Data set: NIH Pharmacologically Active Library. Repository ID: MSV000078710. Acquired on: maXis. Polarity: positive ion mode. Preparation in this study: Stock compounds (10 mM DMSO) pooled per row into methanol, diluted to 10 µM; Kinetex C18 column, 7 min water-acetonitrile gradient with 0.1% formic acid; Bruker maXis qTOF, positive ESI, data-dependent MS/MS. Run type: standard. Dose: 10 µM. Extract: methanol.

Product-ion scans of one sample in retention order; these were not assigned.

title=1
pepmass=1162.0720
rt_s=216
M/Z	Rel. Int. [%]
158.966	37.5
181.036	45.8
197.114	52.1
237.154	41.7
241.072	100.0
241.143	33.3
242.068	29.2
302.135	32.3
632.843	51.0
633.785	41.7
691.015	36.5
770.020	42.7
840.541	31.2
852.586	43.8
903.268	31.2
934.385	43.8
943.981	70.8
951.657	38.5

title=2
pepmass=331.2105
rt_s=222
M/Z	Rel. Int. [%]
91.060	22.4
99.048	19.2
100.112	100.0
100.997	19.2
112.075	22.0
121.009	26.6
123.118	22.9
143.093	20.1
144.067	24.3
145.101	44.4
149.058	22.4
176.986	17.8
217.121	17.3
225.904	20.1
226.128	18.2
237.084	25.7
302.752	25.7
311.050	18.7

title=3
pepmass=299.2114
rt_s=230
M/Z	Rel. Int. [%]
88.996	27.2
116.911	30.2
129.923	25.1
172.108	24.6
184.108	66.7
185.120	39.0
196.105	25.6
197.120	24.1
198.126	35.4
199.128	33.3
211.128	21.0
212.143	47.2
216.972	24.1
226.151	42.0
227.114	49.2
237.129	22.6
254.193	33.8
299.209	100.0

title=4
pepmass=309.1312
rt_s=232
M/Z	Rel. Int. [%]
88.050	44.7
108.043	41.7
121.016	46.6
126.059	53.4
136.042	42.7
137.010	50.5
145.102	35.0
146.101	39.8
154.996	31.1
157.010	57.3
170.943	44.7
192.101	100.0
198.121	51.5
206.932	35.0
210.131	36.9
218.131	37.9
228.231	49.5
261.139	42.7

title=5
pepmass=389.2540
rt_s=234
M/Z	Rel. Int. [%]
117.038	21.4
145.064	24.5
149.023	33.9
152.883	15.6
157.050	18.8
166.946	17.9
182.018	24.1
184.140	27.2
205.880	17.4
215.117	16.1
271.979	18.8
276.862	21.9
296.931	19.2
296.996	19.6
325.077	17.9
361.286	17.0
387.215	25.0
389.252	100.0

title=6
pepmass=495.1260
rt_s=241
M/Z	Rel. Int. [%]
149.024	11.4
211.087	14.0
250.926	15.4
258.057	14.0
259.056	100.0
260.068	23.2
261.065	9.6
261.145	19.1
277.087	11.8
301.783	13.6
329.387	9.6
330.156	9.9
393.261	16.9
396.005	20.6
433.286	15.1
435.152	14.3
464.096	11.4
489.835	14.3

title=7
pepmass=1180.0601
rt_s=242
M/Z	Rel. Int. [%]
158.964	19.1
239.076	18.7
259.058	100.0
261.081	22.6
261.889	13.0
319.222	15.6
680.908	13.0
683.122	17.0
687.697	12.6
754.263	14.3
896.635	17.4
897.642	13.0
931.085	12.2
942.262	13.0
943.989	36.5
945.050	12.6
955.874	20.0
999.780	14.3

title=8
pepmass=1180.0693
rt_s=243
M/Z	Rel. Int. [%]
259.055	100.0
263.195	34.2
344.186	36.6
482.284	32.5
577.727	35.8
671.752	31.7
698.118	33.3
758.555	26.8
844.639	28.5
861.625	30.9
865.655	36.6
865.778	29.3
871.662	26.8
884.034	30.1
943.963	31.7
957.026	32.5
1036.941	40.6
1106.679	32.5

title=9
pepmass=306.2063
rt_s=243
M/Z	Rel. Int. [%]
116.971	35.0
121.009	32.2
122.016	40.7
122.997	31.4
126.926	32.9
131.081	32.2
137.006	35.7
145.103	100.0
148.932	30.0
150.056	35.7
152.927	35.0
176.946	30.7
178.954	33.6
179.012	30.0
200.856	35.7
216.090	29.3
218.870	39.3
232.958	29.3

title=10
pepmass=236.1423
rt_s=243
M/Z	Rel. Int. [%]
54.893	20.7
55.901	40.6
100.941	39.6
124.114	40.6
131.087	37.8
136.053	71.2
142.128	100.0
143.124	40.6
143.152	27.0
145.164	31.5
154.096	39.6
156.970	28.8
196.112	41.4
201.009	32.4
208.002	17.1
219.082	26.1

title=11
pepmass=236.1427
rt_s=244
M/Z	Rel. Int. [%]
98.972	16.5
106.066	19.6
112.117	24.6
124.112	40.4
125.091	20.8
125.140	15.8
136.055	56.2
136.986	27.3
138.025	20.8
138.052	21.2
142.122	100.0
149.019	20.8
150.972	21.5
156.898	16.9
162.961	23.1
178.911	20.0
209.088	17.7
220.906	18.5

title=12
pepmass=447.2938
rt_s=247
M/Z	Rel. Int. [%]
123.087	22.7
185.029	21.8
192.191	15.6
202.102	16.4
209.094	12.9
212.968	20.9
233.064	14.2
234.928	23.1
246.985	28.9
265.110	16.9
286.128	16.9
290.125	15.1
299.044	20.4
341.227	14.2
347.024	16.4
368.170	14.7
445.271	12.4
447.291	100.0

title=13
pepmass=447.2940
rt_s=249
M/Z	Rel. Int. [%]
125.098	17.6
145.102	13.5
184.134	16.0
188.907	17.3
193.077	16.0
205.112	12.3
209.085	12.6
211.130	16.0
227.093	13.5
248.988	14.1
331.195	14.1
343.245	12.3
346.868	13.5
383.257	14.1
392.961	13.8
397.234	14.1
429.235	15.4
447.291	100.0

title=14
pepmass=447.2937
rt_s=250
M/Z	Rel. Int. [%]
61.953	19.8
132.085	27.4
167.201	38.2
181.159	24.2
186.122	24.2
196.101	32.5
236.942	21.7
251.182	22.9
277.143	21.0
304.882	24.2
323.224	17.8
337.008	22.3
339.219	18.5
402.671	24.2
445.277	22.3
445.305	31.2
445.501	19.8
447.300	100.0

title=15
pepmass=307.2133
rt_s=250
M/Z	Rel. Int. [%]
102.100	54.3
104.986	53.4
118.996	35.9
121.014	45.6
122.014	48.5
131.160	47.6
137.005	42.7
146.990	46.6
153.003	100.0
172.113	42.7
178.921	48.5
178.945	35.9
197.044	41.7
209.088	38.8
233.086	52.4
261.152	44.7
290.901	38.8
304.173	45.6

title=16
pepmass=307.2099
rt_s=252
M/Z	Rel. Int. [%]
121.014	44.3
122.023	42.3
137.010	100.0
140.146	46.4
145.057	69.1
148.051	42.3
155.029	52.6
158.100	43.3
158.957	44.3
171.017	70.1
172.106	51.6
172.111	46.4
188.913	43.3
194.904	52.6
195.931	47.4
210.131	41.2
277.144	42.3
291.160	55.7

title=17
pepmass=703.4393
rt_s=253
M/Z	Rel. Int. [%]
100.113	26.3
146.973	26.9
185.097	24.0
195.101	18.1
222.899	26.3
266.999	20.5
314.048	34.5
334.243	100.0
335.233	35.1
336.253	30.4
370.101	20.5
418.980	22.2
470.800	24.0
502.688	19.9
509.768	19.9
512.206	16.4
532.397	21.6
532.571	34.5

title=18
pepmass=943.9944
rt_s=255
M/Z	Rel. Int. [%]
131.090	34.4
133.096	31.9
171.055	42.0
181.103	47.1
275.123	33.6
337.890	32.8
390.925	40.3
399.013	37.0
534.802	56.3
558.830	37.0
581.963	55.5
641.863	36.1
642.206	33.6
676.770	35.3
687.729	32.8
703.418	39.5
767.742	53.8
943.991	100.0

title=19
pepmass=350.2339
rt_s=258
M/Z	Rel. Int. [%]
92.094	24.2
100.112	32.4
103.058	29.1
114.948	28.0
132.969	24.7
133.110	33.0
144.958	25.8
145.102	68.7
149.061	69.2
154.096	34.1
155.091	25.3
159.039	26.9
215.065	28.6
217.125	100.0
218.124	52.7
219.165	30.2
249.057	26.4
350.236	39.6

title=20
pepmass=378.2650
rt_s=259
M/Z	Rel. Int. [%]
76.002	40.4
80.115	60.6
100.111	100.0
101.954	48.5
123.118	39.4
145.042	38.4
149.078	57.6
149.138	46.5
181.042	38.4
183.007	42.4
187.082	53.5
279.215	43.4
318.185	47.5
321.035	51.5
357.916	37.4
358.161	43.4
362.153	41.4
376.697	36.4

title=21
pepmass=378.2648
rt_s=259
M/Z	Rel. Int. [%]
100.112	68.4
101.116	35.3
145.103	68.4
149.075	32.3
160.115	31.6
181.047	34.6
201.059	37.6
205.244	37.6
216.907	31.6
217.119	100.0
256.825	33.8
266.964	49.6
282.146	35.3
287.055	33.8
292.983	34.6
307.121	34.6
332.762	38.4
373.078	39.8

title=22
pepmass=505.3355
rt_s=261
M/Z	Rel. Int. [%]
97.137	30.2
116.978	25.3
148.932	25.9
216.111	26.5
250.179	21.0
289.146	22.2
307.371	25.3
347.172	24.1
351.017	19.8
402.815	19.1
406.230	24.7
416.848	19.8
424.736	24.1
427.007	39.5
429.219	22.8
431.155	22.8
486.247	20.4
505.332	100.0

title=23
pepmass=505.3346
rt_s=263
M/Z	Rel. Int. [%]
153.092	7.6
154.106	7.2
205.044	9.1
215.126	9.1
220.102	6.6
261.101	7.6
298.892	6.2
302.849	7.7
313.357	6.1
315.125	8.4
336.041	6.1
371.232	6.7
378.863	6.6
389.246	7.9
402.875	6.2
416.910	6.1
459.874	7.7
505.339	100.0

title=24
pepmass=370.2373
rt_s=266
M/Z	Rel. Int. [%]
86.009	39.8
100.115	57.1
114.092	39.8
116.108	51.0
167.139	44.9
171.107	37.7
173.983	43.9
179.089	49.0
181.106	100.0
185.019	43.9
212.098	39.8
240.868	38.8
252.107	41.8
270.851	44.9
290.929	38.8
321.221	38.8
324.328	39.8
368.247	40.8

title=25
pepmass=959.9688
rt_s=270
M/Z	Rel. Int. [%]
132.988	33.6
134.999	46.7
147.856	36.9
236.171	32.8
250.174	100.0
251.125	44.3
266.162	36.1
320.208	33.6
367.144	36.1
446.881	32.0
467.210	32.8
487.284	35.3
505.947	32.8
507.291	31.2
559.075	35.3
568.332	34.4
593.355	42.6
799.961	35.3

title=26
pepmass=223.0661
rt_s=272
M/Z	Rel. Int. [%]
67.089	25.2
113.025	26.5
121.044	42.2
124.989	27.9
133.011	36.7
146.003	40.1
147.113	34.7
155.019	32.0
166.048	25.9
180.977	27.2
190.999	61.9
192.002	25.9
196.974	28.6
207.029	38.8
207.033	48.3
209.010	100.0
210.015	33.3
215.982	27.2

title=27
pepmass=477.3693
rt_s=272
M/Z	Rel. Int. [%]
129.167	26.1
173.005	18.4
248.075	17.9
250.179	100.0
251.185	16.4
251.217	30.4
263.173	16.4
291.190	18.4
335.385	24.2
357.220	16.9
358.971	18.8
359.239	19.8
371.262	23.2
390.830	16.4
415.261	21.3
416.820	23.2
453.795	16.4
475.327	19.3

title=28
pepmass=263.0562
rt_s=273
M/Z	Rel. Int. [%]
97.968	44.6
110.078	48.9
116.926	50.0
134.950	39.1
145.040	19.6
148.992	39.1
163.014	38.0
166.055	62.0
191.003	100.0
209.079	34.8
213.997	56.5
225.045	59.8
234.946	44.6
244.163	43.5
246.982	10.9
249.113	33.7
256.930	29.3
258.947	38.0

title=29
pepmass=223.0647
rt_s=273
M/Z	Rel. Int. [%]
115.005	29.4
125.907	23.8
133.013	25.2
134.950	27.6
151.023	30.8
159.074	23.4
162.976	24.8
171.019	31.3
178.969	22.9
184.075	26.2
190.973	27.6
191.002	77.1
198.915	29.0
202.085	24.8
207.038	22.9
208.043	23.8
209.010	100.0
209.149	22.4

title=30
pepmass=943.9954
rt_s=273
M/Z	Rel. Int. [%]
78.995	25.3
250.178	34.8
251.169	29.7
317.837	26.6
353.082	24.7
373.028	22.8
375.061	100.0
378.065	27.2
412.148	21.5
489.879	20.3
515.776	22.8
532.971	27.9
557.038	26.0
570.036	28.5
624.753	23.4
813.782	29.7
867.840	20.9
944.004	26.6

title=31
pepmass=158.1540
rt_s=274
M/Z	Rel. Int. [%]
115.052	100.0
140.047	46.4
145.073	45.4

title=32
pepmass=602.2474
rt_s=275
M/Z	Rel. Int. [%]
111.959	3.2
143.086	3.9
153.082	3.2
250.098	3.3
250.179	100.0
251.125	6.7
251.182	15.9
252.135	3.2
283.069	3.8
325.903	3.2
328.037	3.1
375.067	10.6
377.050	3.6
383.055	5.9

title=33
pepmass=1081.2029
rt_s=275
M/Z	Rel. Int. [%]
374.974	3.0
375.060	100.0
376.063	29.3
377.057	34.5
378.059	8.9

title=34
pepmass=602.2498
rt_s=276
M/Z	Rel. Int. [%]
165.051	3.1
224.235	3.0
250.178	100.0
251.128	10.2
251.181	24.7
375.060	10.7
376.067	4.0
486.541	3.1

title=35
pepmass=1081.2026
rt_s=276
M/Z	Rel. Int. [%]
375.061	100.0
376.062	15.0
377.058	29.3
378.058	9.3

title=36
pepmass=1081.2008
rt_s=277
M/Z	Rel. Int. [%]
375.061	100.0
376.065	20.5
377.059	40.6
378.062	6.7

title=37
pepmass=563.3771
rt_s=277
M/Z	Rel. Int. [%]
109.105	5.4
117.094	7.7
201.175	6.7
203.934	5.9
229.780	4.5
241.189	4.6
245.094	5.6
285.079	4.6
332.385	5.1
354.086	4.6
372.237	5.3
377.064	5.2
429.051	4.9
447.033	6.6
460.724	4.7
484.292	4.6
561.303	6.2
563.376	100.0

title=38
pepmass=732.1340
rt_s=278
M/Z	Rel. Int. [%]
111.997	3.5
165.055	3.5
176.994	3.2
189.034	3.0
207.769	3.2
286.068	3.8
298.855	3.2
357.130	3.2
375.061	81.5
376.065	30.2
377.060	100.0
378.065	32.3
379.056	5.7
399.984	3.2
535.138	3.0

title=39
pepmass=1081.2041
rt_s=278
M/Z	Rel. Int. [%]
375.061	100.0
376.065	26.0
377.058	38.0
378.062	8.2

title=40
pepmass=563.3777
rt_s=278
M/Z	Rel. Int. [%]
155.069	3.9
188.230	3.5
232.931	2.7
239.760	3.7
269.699	2.7
330.888	2.7
347.009	2.8
360.924	4.1
375.079	3.0
392.311	2.8
407.760	2.7
416.463	3.3
431.333	2.9
476.041	2.7
497.321	3.2
542.340	3.1
544.302	3.0
563.379	100.0

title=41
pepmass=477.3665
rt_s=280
M/Z	Rel. Int. [%]
115.880	7.8
160.070	8.0
169.873	7.3
174.177	8.0
219.067	7.3
238.956	8.2
249.959	6.9
250.178	100.0
251.181	23.7
252.132	8.8
252.171	7.6
253.189	8.2
253.902	7.8
339.201	8.2
348.839	10.2
400.892	9.0
401.195	7.1
475.324	9.2

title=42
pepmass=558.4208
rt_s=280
M/Z	Rel. Int. [%]
119.926	100.0
146.070	70.9
175.135	96.4
193.055	87.3
251.172	70.9
282.139	74.6
283.163	69.1
312.874	74.6
313.100	63.6
378.004	70.9
404.803	61.8
412.277	70.9
415.180	83.6
445.779	72.7
460.014	70.9
475.172	72.7
481.147	60.0
493.206	67.3

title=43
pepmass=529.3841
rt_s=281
M/Z	Rel. Int. [%]
100.930	50.0
123.116	45.3
137.002	45.3
140.142	100.0
158.957	53.8
167.093	49.0
172.997	46.2
202.105	44.3
204.134	46.2
224.259	50.0
228.860	47.2
229.050	39.6
241.103	40.6
328.880	42.5
342.260	48.1
365.133	59.4
392.343	47.2
482.390	65.1

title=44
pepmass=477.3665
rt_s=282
M/Z	Rel. Int. [%]
131.001	17.5
155.076	25.1
171.034	21.5
212.945	15.5
217.019	17.1
247.145	18.7
249.155	17.1
250.179	100.0
251.171	23.1
261.796	19.5
302.167	14.7
312.889	19.9
335.954	18.3
370.806	14.7
421.069	15.5
429.277	20.3
431.313	15.5
475.270	20.3

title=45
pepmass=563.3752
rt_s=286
M/Z	Rel. Int. [%]
194.035	15.3
217.071	13.8
218.205	16.7
223.080	16.0
232.163	11.3
235.755	13.8
237.074	16.4
269.127	18.2
272.971	17.1
306.089	13.5
338.109	11.6
352.092	14.6
375.111	13.5
405.043	12.7
424.441	14.2
471.215	12.4
561.363	35.3
563.377	100.0

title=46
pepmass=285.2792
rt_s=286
M/Z	Rel. Int. [%]
131.005	38.2
132.048	56.9
137.975	59.8
138.975	41.2
150.947	33.3
172.077	38.2
174.088	44.1
177.158	34.3
183.056	36.3
184.113	100.0
186.116	38.2
187.087	36.3
204.887	36.3
211.107	55.9
216.175	43.1
256.095	50.0
263.916	36.3
278.105	48.0

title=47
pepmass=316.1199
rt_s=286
M/Z	Rel. Int. [%]
82.893	56.7
104.048	58.9
106.068	52.2
145.049	52.2
160.113	57.8
163.106	50.0
185.111	32.2
196.112	42.2
202.122	48.9
208.950	45.6
211.131	62.2
218.183	100.0
225.037	62.2
230.081	33.3
244.878	44.4
246.216	44.4
252.878	42.2
314.249	36.7

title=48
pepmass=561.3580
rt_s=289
M/Z	Rel. Int. [%]
123.010	50.7
140.953	65.2
162.976	63.8
163.012	55.1
204.964	56.5
230.126	59.4
292.880	50.7
299.119	63.8
312.878	49.3
371.200	59.4
372.990	59.4
395.483	47.8
444.976	56.5
458.500	69.6
476.057	53.6
477.313	56.5
514.334	68.1
561.353	100.0

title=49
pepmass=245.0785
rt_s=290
M/Z	Rel. Int. [%]
69.936	72.7
118.982	67.3
134.934	96.3
174.127	60.0
186.098	81.8
187.092	81.8
188.088	58.1
195.995	76.3
200.104	47.2
202.128	81.8
208.933	100.0
209.125	69.0
214.126	36.3
234.955	32.7

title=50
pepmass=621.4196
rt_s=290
M/Z	Rel. Int. [%]
107.979	29.4
121.097	34.3
135.115	34.3
207.118	28.1
212.916	33.6
214.951	33.6
257.150	30.1
331.960	35.6
378.135	32.2
456.840	27.4
467.343	32.9
509.144	31.5
513.992	27.4
571.833	28.8
603.066	27.4
618.357	30.8
619.378	26.7
621.417	100.0

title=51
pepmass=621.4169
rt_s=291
M/Z	Rel. Int. [%]
58.956	8.3
158.961	7.6
186.051	9.2
211.024	7.8
256.155	6.6
299.085	7.8
335.906	7.0
351.958	7.3
393.336	6.5
419.865	6.8
455.985	8.0
461.931	7.5
471.258	6.3
551.317	6.3
601.293	6.8
606.453	6.5
615.258	7.1
621.416	100.0

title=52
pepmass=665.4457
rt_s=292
M/Z	Rel. Int. [%]
182.886	30.2
195.068	22.1
244.134	19.8
293.122	24.4
299.168	23.3
327.075	20.9
328.235	20.9
389.371	23.8
394.292	27.3
439.227	26.2
495.259	21.5
522.064	27.9
535.294	24.4
551.342	27.9
551.546	32.0
570.887	23.8
624.520	20.3
665.441	100.0

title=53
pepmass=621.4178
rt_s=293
M/Z	Rel. Int. [%]
163.974	2.4
194.940	2.4
242.967	3.4
269.938	2.9
273.159	2.7
275.053	2.9
284.011	2.6
309.868	2.5
309.959	3.5
323.948	2.5
350.134	3.0
360.817	2.4
364.680	2.4
397.901	2.7
452.092	2.6
604.054	2.4
615.846	2.6
621.417	100.0

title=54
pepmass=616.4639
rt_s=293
M/Z	Rel. Int. [%]
117.093	100.0
124.078	32.2
200.944	34.5
215.956	46.0
252.186	42.5
272.873	40.2
290.898	34.5
330.750	49.4
337.206	44.8
360.957	55.2
377.079	34.5
384.966	46.0
389.792	40.2
400.848	59.8
403.099	42.5
447.963	37.9
501.547	41.4
524.054	62.1

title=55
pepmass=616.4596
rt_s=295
M/Z	Rel. Int. [%]
117.092	63.8
195.032	62.3
210.085	71.0
219.082	66.7
221.140	75.3
223.101	65.2
228.141	65.2
259.957	62.3
293.211	62.3
368.881	66.7
378.852	76.8
381.219	78.3
384.084	71.0
398.453	100.0
410.824	60.9
461.091	65.2
512.784	65.2
579.168	65.2

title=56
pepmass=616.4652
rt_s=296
M/Z	Rel. Int. [%]
133.103	81.8
152.927	59.1
195.052	75.0
231.124	100.0
278.152	81.8
280.184	79.5
285.112	88.6
290.997	79.5
312.016	86.4
385.837	75.0
388.089	100.0
394.838	79.5
423.192	90.9
431.970	63.6
516.043	47.7
551.224	75.0
592.153	75.0
611.010	47.7

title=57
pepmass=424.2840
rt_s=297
M/Z	Rel. Int. [%]
46.053	22.5
91.055	21.9
99.972	21.9
100.112	79.2
101.121	31.5
146.091	30.0
157.065	23.5
172.960	22.5
176.981	21.4
181.099	46.0
235.147	100.0
236.232	28.9
269.013	23.0
278.982	22.5
296.855	26.2
344.928	25.1
355.852	24.6
424.278	48.7

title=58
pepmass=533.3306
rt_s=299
M/Z	Rel. Int. [%]
245.876	41.1
249.972	41.1
254.000	37.9
278.919	34.7
315.103	28.2
323.178	34.7
329.180	36.3
339.219	35.5
358.850	47.6
402.196	25.0
404.851	28.2
487.337	36.3
488.327	28.2
489.337	30.6
515.771	28.2
531.272	25.0
531.345	29.8
533.323	100.0

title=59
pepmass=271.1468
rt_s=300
M/Z	Rel. Int. [%]
97.994	28.9
105.072	41.4
117.064	30.8
119.014	40.4
139.058	41.4
147.121	40.4
159.024	100.0
161.044	12.5
171.102	46.1
172.948	37.5
183.069	39.4
184.109	43.3
189.162	23.1
209.036	23.1
213.152	45.2
253.151	44.2
254.048	26.0
254.225	23.1

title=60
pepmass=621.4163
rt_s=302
M/Z	Rel. Int. [%]
98.055	23.8
275.886	21.3
293.164	20.3
301.928	20.8
305.216	21.8
328.907	25.2
331.946	21.8
444.998	22.8
448.342	18.8
477.997	18.3
486.520	22.8
486.840	20.3
496.798	24.8
523.211	22.3
539.466	23.8
619.401	69.8
619.611	18.8
621.422	100.0

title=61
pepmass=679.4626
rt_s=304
M/Z	Rel. Int. [%]
87.024	24.2
136.076	21.7
158.964	16.7
159.057	19.2
193.130	18.7
207.101	17.2
213.116	26.3
254.155	22.2
288.185	20.7
344.858	17.2
369.224	24.2
396.207	26.3
550.943	16.7
583.134	20.2
596.077	18.2
643.845	22.2
670.292	19.7
679.466	100.0

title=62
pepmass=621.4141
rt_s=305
M/Z	Rel. Int. [%]
129.948	40.2
134.073	32.8
158.974	33.6
227.168	37.7
240.917	47.5
278.898	32.0
286.963	46.7
309.987	43.4
325.098	32.8
329.090	32.0
335.246	48.4
362.986	33.6
393.229	34.4
435.837	37.7
477.100	33.6
479.419	35.3
619.287	50.0
621.422	100.0

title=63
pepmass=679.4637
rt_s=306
M/Z	Rel. Int. [%]
140.083	9.4
264.187	7.8
280.170	10.0
303.195	7.0
305.066	9.0
332.207	7.0
359.175	8.4
436.989	8.0
458.398	10.8
486.523	10.6
520.978	10.2
542.043	8.8
566.577	9.2
579.646	7.6
595.878	7.2
648.156	9.0
667.827	8.4
679.465	100.0

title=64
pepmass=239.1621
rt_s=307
M/Z	Rel. Int. [%]
117.970	32.6
118.971	60.7
157.053	49.4
171.102	100.0
178.076	39.3
195.105	50.6
196.084	5.6
223.116	57.3

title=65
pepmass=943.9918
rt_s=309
M/Z	Rel. Int. [%]
107.964	84.0
200.902	66.0
225.109	84.0
278.902	62.0
420.086	76.0
539.318	66.0
608.195	90.0
653.900	72.0
658.944	76.0
662.822	100.0
668.795	90.0
728.029	80.0
732.988	64.0
747.675	80.0
748.775	76.0
782.460	62.0
795.558	66.0
815.686	70.0

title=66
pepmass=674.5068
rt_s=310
M/Z	Rel. Int. [%]
107.969	82.7
117.090	75.0
169.093	84.6
235.132	88.5
277.940	59.6
278.996	86.5
314.991	69.2
331.214	63.5
397.886	100.0
445.145	76.9
448.435	73.1
464.718	71.1
476.884	61.5
564.798	78.9
569.984	65.4
594.267	76.9
602.686	67.3
671.392	86.5

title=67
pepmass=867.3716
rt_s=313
M/Z	Rel. Int. [%]
91.056	3.3
157.844	3.6
191.818	3.0
301.106	3.0
302.056	3.4
381.036	3.1
437.193	4.7
451.212	3.1
453.169	100.0
453.981	4.4
454.113	5.4
454.170	33.5
455.163	19.6

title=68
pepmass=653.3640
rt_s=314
M/Z	Rel. Int. [%]
133.066	11.1
143.088	10.3
151.885	11.1
249.727	9.6
257.176	14.0
285.139	10.6
304.121	11.3
347.963	10.6
353.079	10.3
368.693	10.8
392.985	9.4
437.048	12.6
437.193	100.0
437.243	13.5
438.194	45.1
456.899	10.8
459.187	10.6
476.818	11.3

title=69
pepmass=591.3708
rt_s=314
M/Z	Rel. Int. [%]
101.021	23.1
140.080	19.2
155.071	19.7
166.838	26.0
171.084	22.1
173.089	25.0
222.994	22.6
280.100	21.6
405.324	27.4
429.302	21.2
437.195	34.1
447.925	25.0
545.371	20.7
546.387	21.6
547.148	19.7
547.371	18.3
589.309	20.7
591.363	100.0

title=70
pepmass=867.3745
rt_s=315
M/Z	Rel. Int. [%]
201.142	6.9
251.059	7.2
292.936	10.8
319.838	7.1
319.988	9.3
362.715	7.4
364.688	8.7
377.850	7.6
405.958	8.5
437.184	12.1
444.952	6.9
452.270	6.9
453.169	100.0
454.172	38.0
455.165	14.0
456.173	11.8
531.072	7.4
638.913	6.9

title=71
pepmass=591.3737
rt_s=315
M/Z	Rel. Int. [%]
145.105	37.6
184.116	32.8
193.058	46.4
199.089	32.8
224.042	26.4
269.148	27.2
280.047	39.2
288.943	30.4
298.212	27.2
324.221	27.2
437.203	34.4
438.194	29.6
462.084	40.8
503.323	35.2
545.237	31.2
545.371	32.8
546.353	26.4
591.379	100.0

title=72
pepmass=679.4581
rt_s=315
M/Z	Rel. Int. [%]
262.138	18.8
354.952	22.0
386.835	30.6
410.341	27.4
426.786	22.6
428.309	20.4
433.217	22.0
435.187	25.8
437.203	76.9
438.189	22.6
454.461	28.0
507.946	22.6
575.142	22.6
583.055	22.6
655.357	20.4
677.437	39.3
677.474	23.1
679.461	100.0

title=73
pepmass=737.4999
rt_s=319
M/Z	Rel. Int. [%]
76.054	9.6
139.112	9.6
173.944	13.7
277.207	11.3
302.745	12.6
324.887	10.7
389.250	9.3
392.705	9.1
461.963	11.8
528.144	10.7
582.646	9.6
654.592	10.2
661.429	9.9
678.459	10.7
678.724	9.1
693.551	9.6
720.572	10.4
737.505	100.0

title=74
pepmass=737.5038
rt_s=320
M/Z	Rel. Int. [%]
147.082	7.7
191.105	5.1
206.014	5.6
216.172	5.9
221.113	6.7
269.778	6.8
303.885	4.9
325.131	5.1
353.262	4.9
379.057	7.5
473.837	5.4
486.274	6.7
511.095	4.8
531.782	4.8
709.041	5.9
711.072	5.2
714.085	5.6
737.504	100.0
